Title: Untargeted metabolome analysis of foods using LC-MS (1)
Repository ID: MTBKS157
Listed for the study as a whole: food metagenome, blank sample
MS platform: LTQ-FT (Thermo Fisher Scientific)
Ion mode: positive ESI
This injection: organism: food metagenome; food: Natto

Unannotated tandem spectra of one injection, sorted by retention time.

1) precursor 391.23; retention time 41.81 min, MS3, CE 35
198.1469 ... 4, 226.0606 ... 100, 244.1500 ... 1, 276.1862 ... 3, 277.1361 ... 3
294.1239 ... 7, 304.2220 ... 2, 373.3264 ... 7, 374.3100 ... 28

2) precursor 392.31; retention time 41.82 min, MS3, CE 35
198.1206 ... 3, 199.0663 ... 7, 226.0341 ... 56, 227.0623 ... 100, 277.2182 ... 5
278.2013 ... 6, 294.3223 ... 4, 295.2266 ... 8, 374.2184 ... 11, 375.3236 ... 44

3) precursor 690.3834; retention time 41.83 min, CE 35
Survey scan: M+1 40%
226.0919 ... 7, 276.1925 ... 2, 373.7813 ... 1, 374.4096 ... 3, 391.2349 ... 100
490.3371 ... 9, 507.3192 ... 2, 525.4052 ... 6, 654.3221 ... 2, 672.4636 ... 5

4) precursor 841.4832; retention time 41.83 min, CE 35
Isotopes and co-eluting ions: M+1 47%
351.3624 ... 2, 450.3998 ... 1, 535.5235 ... 2, 563.4077 ... 25, 629.3924 ... 100

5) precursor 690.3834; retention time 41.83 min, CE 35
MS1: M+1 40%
226.0645 ... 9, 374.2712 ... 4, 391.2285 ... 100, 392.3387 ... 21, 490.2737 ... 7
491.2967 ... 1, 507.3169 ... 2, 525.3107 ... 6, 672.3690 ... 5, 673.4167 ... 3

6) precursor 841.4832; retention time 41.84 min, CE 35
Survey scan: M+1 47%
351.2960 ... 2, 450.3242 ... 1, 535.4417 ... 2, 563.4020 ... 29, 564.4633 ... 7
629.4443 ... 100, 630.3953 ... 27

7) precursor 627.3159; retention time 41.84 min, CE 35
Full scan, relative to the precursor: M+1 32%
277.1096 ... 32, 333.2283 ... 68, 334.2545 ... 19, 351.1721 ... 100, 405.1699 ... 87
462.2172 ... 87, 478.2646 ... 22, 514.4096 ... 13, 609.2250 ... 81, 610.2784 ... 22

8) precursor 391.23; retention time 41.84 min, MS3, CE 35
198.1838 ... 7, 209.1570 ... 1, 226.0147 ... 100, 244.0874 ... 1, 276.1158 ... 3
277.1949 ... 2, 294.2003 ... 9, 373.7650 ... 15, 374.3838 ... 22

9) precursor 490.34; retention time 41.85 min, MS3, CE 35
231.2493 ... 11, 259.1894 ... 8, 276.2573 ... 82, 277.2682 ... 48, 293.6401 ... 8
294.2814 ... 25, 307.2205 ... 8, 325.2295 ... 25, 391.3091 ... 100, 472.4696 ... 12

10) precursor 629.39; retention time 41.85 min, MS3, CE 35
226.0715 ... 4, 252.1583 ... 5, 254.1030 ... 4, 279.2213 ... 6, 323.2200 ... 39
351.1679 ... 100, 420.4542 ... 2, 466.3334 ... 7, 532.3901 ... 9, 542.3431 ... 4

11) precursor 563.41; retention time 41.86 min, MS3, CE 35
323.1780 ... 20, 351.1974 ... 49, 422.4890 ... 4, 434.5649 ... 8, 450.3076 ... 65
464.4879 ... 8, 466.3895 ... 9, 519.4010 ... 5, 535.4083 ... 100, 545.5944 ... 11

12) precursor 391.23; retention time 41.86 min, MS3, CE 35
115.0130 ... 1, 198.0976 ... 6, 226.0245 ... 100, 276.0715 ... 3, 277.1386 ... 2
294.2017 ... 8, 373.2291 ... 7, 374.2206 ... 31

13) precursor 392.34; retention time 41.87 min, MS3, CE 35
198.2278 ... 5, 199.2714 ... 4, 226.0365 ... 95, 227.1226 ... 100, 245.2810 ... 6
277.1139 ... 4, 294.2347 ... 3, 295.2763 ... 18, 374.2489 ... 12, 375.2644 ... 61

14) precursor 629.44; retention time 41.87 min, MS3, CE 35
226.1229 ... 4, 252.2014 ... 5, 254.1606 ... 3, 279.2607 ... 8, 323.2545 ... 43
351.2337 ... 100, 420.3676 ... 2, 466.4603 ... 6, 532.3585 ... 10, 542.2849 ... 4

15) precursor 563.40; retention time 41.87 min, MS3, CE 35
269.2664 ... 6, 323.1558 ... 18, 351.2823 ... 67, 434.4879 ... 7, 450.3391 ... 83
464.3234 ... 5, 466.4266 ... 6, 518.3096 ... 5, 535.4390 ... 100, 545.4195 ... 10

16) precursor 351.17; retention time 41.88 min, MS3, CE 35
166.1051 ... 12, 169.1727 ... 1, 288.2904 ... 2, 302.9376 ... 1, 316.0187 ... 4
333.1829 ... 100, 334.1109 ... 68

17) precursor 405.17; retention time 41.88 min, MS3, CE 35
136.1436 ... 4, 249.1211 ... 14, 259.2423 ... 16, 260.1810 ... 3, 270.3904 ... 8
277.1177 ... 100, 370.0901 ... 3, 377.3798 ... 4, 387.7210 ... 5, 388.4600 ... 26

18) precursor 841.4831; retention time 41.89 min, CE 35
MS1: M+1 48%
351.3432 ... 2, 450.4182 ... 1, 535.5077 ... 2, 563.4075 ... 28, 629.4131 ... 100

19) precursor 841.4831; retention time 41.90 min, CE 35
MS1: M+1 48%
351.2387 ... 2, 535.4832 ... 2, 563.3943 ... 29, 564.3873 ... 8, 629.4279 ... 100
630.4081 ... 33

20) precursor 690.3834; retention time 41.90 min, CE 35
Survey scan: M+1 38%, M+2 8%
226.0336 ... 7, 374.2468 ... 4, 391.2278 ... 100, 392.2351 ... 16, 490.2698 ... 9
491.3764 ... 2, 525.3102 ... 5, 654.3581 ... 2, 672.3818 ... 6, 673.3559 ... 2

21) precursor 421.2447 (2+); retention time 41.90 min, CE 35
185.0208 ... 5, 213.0697 ... 23, 279.1318 ... 39, 310.1375 ... 1, 315.2146 ... 21
448.3622 ... 2, 532.2785 ... 2, 563.3813 ... 96, 629.4534 ... 100, 660.5267 ... 3

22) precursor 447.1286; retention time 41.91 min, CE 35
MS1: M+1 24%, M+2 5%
242.0601 ... 4, 285.1024 ... 100, 428.2863 ... 2

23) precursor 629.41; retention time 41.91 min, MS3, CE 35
226.0809 ... 6, 252.0388 ... 4, 254.1699 ... 3, 279.1974 ... 8, 323.2279 ... 45
351.2997 ... 100, 448.3674 ... 4, 466.3415 ... 4, 532.2955 ... 9, 542.4713 ... 3

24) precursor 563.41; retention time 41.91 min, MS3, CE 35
269.1638 ... 7, 323.1989 ... 13, 351.3369 ... 54, 434.4638 ... 5, 450.2931 ... 75
464.4109 ... 7, 466.3077 ... 5, 474.2365 ... 4, 535.4879 ... 100, 545.4783 ... 14

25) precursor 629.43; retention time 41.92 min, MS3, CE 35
226.1721 ... 4, 252.1359 ... 4, 254.1276 ... 3, 279.2205 ... 9, 323.2092 ... 43
351.1901 ... 100, 448.3973 ... 3, 466.4208 ... 5, 532.3755 ... 8, 542.4287 ... 3

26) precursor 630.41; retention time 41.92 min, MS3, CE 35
226.2939 ... 4, 252.1663 ... 4, 279.1341 ... 9, 280.0516 ... 4, 323.2573 ... 43
324.3233 ... 20, 351.2341 ... 100, 352.3035 ... 60, 532.2393 ... 6, 533.1701 ... 10

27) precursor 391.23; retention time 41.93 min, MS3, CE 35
114.9509 ... 1, 198.1482 ... 5, 226.0698 ... 100, 244.1796 ... 1, 276.2048 ... 3
277.2208 ... 2, 294.2220 ... 11, 304.1268 ... 1, 373.1830 ... 6, 374.2167 ... 37

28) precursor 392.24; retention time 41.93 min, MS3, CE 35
198.2555 ... 8, 199.1744 ... 5, 226.0593 ... 57, 227.1197 ... 100, 260.3394 ... 4
294.1942 ... 3, 295.0324 ... 6, 305.1958 ... 2, 374.4568 ... 13, 375.3191 ... 48

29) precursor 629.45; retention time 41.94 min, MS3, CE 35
226.2231 ... 4, 252.2509 ... 2, 279.2816 ... 4, 323.2651 ... 49, 333.3303 ... 1
351.2180 ... 100, 448.2213 ... 3, 466.2914 ... 7, 532.1832 ... 9, 542.2874 ... 6

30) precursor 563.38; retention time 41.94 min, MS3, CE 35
251.9358 ... 3, 254.2386 ... 3, 323.2213 ... 13, 351.2809 ... 57, 450.3239 ... 69
464.3545 ... 4, 466.3978 ... 6, 518.4506 ... 5, 535.3721 ... 100, 545.4151 ... 9

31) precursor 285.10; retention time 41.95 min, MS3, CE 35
145.0089 ... 6, 166.9624 ... 5, 181.0923 ... 1, 197.0499 ... 4, 225.1138 ... 16
229.1447 ... 17, 253.0023 ... 1, 257.0220 ... 12, 267.2460 ... 4, 270.0877 ... 100

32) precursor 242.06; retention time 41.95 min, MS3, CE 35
86.0800 ... 44, 166.3397 ... 15, 208.0863 ... 15, 224.9216 ... 100

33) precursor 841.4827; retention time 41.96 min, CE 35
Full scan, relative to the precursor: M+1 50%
351.3132 ... 2, 450.3184 ... 1, 535.5146 ... 2, 563.4197 ... 29, 564.3696 ... 9
629.4434 ... 100, 630.4785 ... 34

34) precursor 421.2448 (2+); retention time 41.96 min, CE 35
185.0799 ... 7, 213.0228 ... 21, 279.2153 ... 42, 315.1664 ... 20, 330.7162 ... 1
351.2339 ... 2, 532.3292 ... 3, 563.3720 ... 96, 629.3943 ... 100, 660.4849 ... 4

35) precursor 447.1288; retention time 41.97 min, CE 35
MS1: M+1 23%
285.0971 ... 100, 428.2429 ... 2

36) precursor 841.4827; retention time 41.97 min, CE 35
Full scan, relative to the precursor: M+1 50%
351.3286 ... 2, 451.3738 ... 1, 535.4540 ... 1, 536.4489 ... 2, 563.3876 ... 15
564.4115 ... 29, 565.4117 ... 6, 629.5357 ... 42, 630.4673 ... 100, 631.4425 ... 29

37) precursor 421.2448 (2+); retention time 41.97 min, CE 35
185.0452 ... 7, 213.1102 ... 28, 279.1698 ... 41, 280.2263 ... 3, 315.2788 ... 29
563.4219 ... 100, 564.4896 ... 20, 629.4379 ... 90, 630.4968 ... 25, 660.5234 ... 4

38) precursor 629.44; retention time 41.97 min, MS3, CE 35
226.1444 ... 5, 252.1249 ... 4, 254.2068 ... 3, 279.2332 ... 9, 323.3398 ... 39
351.2462 ... 100, 448.2690 ... 3, 466.4263 ... 6, 532.3094 ... 9, 542.4089 ... 6

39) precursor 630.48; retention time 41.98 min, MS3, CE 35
226.2280 ... 4, 279.1348 ... 10, 280.2444 ... 4, 323.2261 ... 29, 324.2066 ... 39
351.2234 ... 78, 352.2133 ... 100, 449.3712 ... 4, 533.4487 ... 11, 612.4923 ... 4

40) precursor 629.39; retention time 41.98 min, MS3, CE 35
226.1698 ... 4, 252.2058 ... 10, 253.9967 ... 4, 279.1555 ... 8, 323.2786 ... 51
333.2689 ... 1, 351.2000 ... 100, 466.3962 ... 3, 532.1956 ... 11, 542.1586 ... 3

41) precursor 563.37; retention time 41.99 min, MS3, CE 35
252.0597 ... 5, 269.0306 ... 3, 323.2388 ... 12, 351.3183 ... 62, 422.4482 ... 3
434.4410 ... 7, 450.2781 ... 65, 464.4741 ... 6, 535.4199 ... 100, 545.5460 ... 3

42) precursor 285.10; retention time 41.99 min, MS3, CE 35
144.9692 ... 6, 167.0260 ... 5, 197.0014 ... 5, 225.0522 ... 12, 229.0583 ... 16
253.1902 ... 3, 254.2086 ... 2, 257.1275 ... 11, 267.1066 ... 3, 270.1123 ... 100

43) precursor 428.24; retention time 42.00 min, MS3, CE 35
154.3378 ... 30, 215.4019 ... 52, 297.5596 ... 36, 328.2371 ... 40, 329.4550 ... 100
355.6476 ... 54, 383.3110 ... 69, 410.1478 ... 86

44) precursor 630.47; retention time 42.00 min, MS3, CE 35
279.0989 ... 9, 280.2437 ... 7, 323.2345 ... 42, 324.3055 ... 42, 351.2274 ... 93
352.2039 ... 100, 467.4052 ... 8, 532.3248 ... 5, 533.3188 ... 12, 543.4429 ... 6

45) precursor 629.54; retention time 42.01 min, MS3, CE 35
252.1821 ... 5, 254.1962 ... 7, 279.2528 ... 8, 323.2311 ... 43, 324.3135 ... 27
351.2490 ... 100, 352.2179 ... 60, 467.4276 ... 6, 532.3937 ... 8, 533.4221 ... 13

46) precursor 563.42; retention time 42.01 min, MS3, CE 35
252.0532 ... 4, 323.1725 ... 16, 351.2227 ... 45, 434.2935 ... 3, 449.7065 ... 11
450.3929 ... 55, 464.3423 ... 6, 466.4234 ... 4, 535.4772 ... 100, 545.4760 ... 5

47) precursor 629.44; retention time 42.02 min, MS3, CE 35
226.1229 ... 5, 252.1603 ... 3, 254.1362 ... 4, 279.1346 ... 7, 323.2853 ... 35
351.2712 ... 100, 466.3892 ... 5, 532.2905 ... 5, 542.3667 ... 3, 611.4779 ... 2

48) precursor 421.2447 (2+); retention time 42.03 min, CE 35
185.0602 ... 6, 213.0822 ... 23, 279.1174 ... 39, 315.1624 ... 23, 330.7402 ... 2
351.3026 ... 2, 532.3214 ... 2, 563.4003 ... 100, 629.4372 ... 100, 660.4755 ... 3

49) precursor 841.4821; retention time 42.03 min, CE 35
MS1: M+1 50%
351.2434 ... 2, 352.3054 ... 2, 450.3300 ... 1, 536.5357 ... 2, 563.5345 ... 18
564.4426 ... 28, 565.4987 ... 9, 629.5399 ... 45, 630.4617 ... 100, 631.3907 ... 38

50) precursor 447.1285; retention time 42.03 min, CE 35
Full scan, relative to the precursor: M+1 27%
285.1167 ... 100

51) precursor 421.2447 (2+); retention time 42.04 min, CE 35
185.1573 ... 7, 213.0011 ... 28, 279.1286 ... 44, 280.2078 ... 5, 315.2842 ... 25
532.3381 ... 4, 563.3798 ... 100, 564.4456 ... 24, 629.4168 ... 97, 630.4145 ... 25

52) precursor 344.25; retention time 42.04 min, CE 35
185.1106 ... 12, 199.0923 ... 2, 212.9745 ... 100, 227.0708 ... 18, 245.2157 ... 1
326.1240 ... 2

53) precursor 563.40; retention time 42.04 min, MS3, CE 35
323.2322 ... 21, 351.2976 ... 61, 422.4070 ... 6, 434.4241 ... 7, 449.7118 ... 9
450.4115 ... 68, 464.3986 ... 10, 466.4464 ... 10, 535.4379 ... 100, 545.3656 ... 10

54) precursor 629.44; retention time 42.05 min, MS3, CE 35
226.1396 ... 3, 252.1142 ... 5, 254.0514 ... 5, 279.0970 ... 9, 323.1958 ... 46
351.2913 ... 100, 448.3791 ... 2, 466.3791 ... 4, 532.2632 ... 7, 542.4443 ... 3

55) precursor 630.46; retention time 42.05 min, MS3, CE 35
226.1697 ... 6, 252.2000 ... 7, 279.2179 ... 5, 280.2067 ... 6, 323.2471 ... 36
324.2783 ... 42, 351.2300 ... 83, 352.2462 ... 100, 467.4644 ... 5, 533.3187 ... 9

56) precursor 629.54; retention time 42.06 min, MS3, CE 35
226.1923 ... 5, 252.1062 ... 7, 279.1628 ... 7, 323.2376 ... 53, 324.3007 ... 31
351.2018 ... 100, 352.3099 ... 60, 467.4998 ... 5, 532.2557 ... 5, 533.2958 ... 7

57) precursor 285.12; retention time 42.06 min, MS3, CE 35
144.9977 ... 5, 167.0488 ... 5, 197.1331 ... 3, 225.0453 ... 15, 229.0872 ... 18
253.0779 ... 3, 254.1116 ... 2, 257.1539 ... 12, 267.0503 ... 4, 270.0480 ... 100

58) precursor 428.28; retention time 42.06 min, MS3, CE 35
164.2130 ... 20, 213.3285 ... 27, 242.0561 ... 25, 268.8649 ... 22, 296.9523 ... 10
315.5663 ... 15, 329.4095 ... 69, 339.2970 ... 7, 343.3297 ... 100, 382.1736 ... 59

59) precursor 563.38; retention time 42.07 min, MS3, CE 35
269.2882 ... 5, 323.2696 ... 11, 351.2277 ... 53, 422.3829 ... 5, 434.5090 ... 6
450.3586 ... 71, 464.2791 ... 6, 466.3074 ... 7, 535.4523 ... 100, 545.5460 ... 8

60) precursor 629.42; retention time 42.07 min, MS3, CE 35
226.1309 ... 5, 236.3205 ... 2, 252.1371 ... 4, 279.2666 ... 9, 323.2075 ... 48
351.2408 ... 100, 352.2839 ... 2, 466.4210 ... 6, 532.3989 ... 11, 542.3337 ... 3
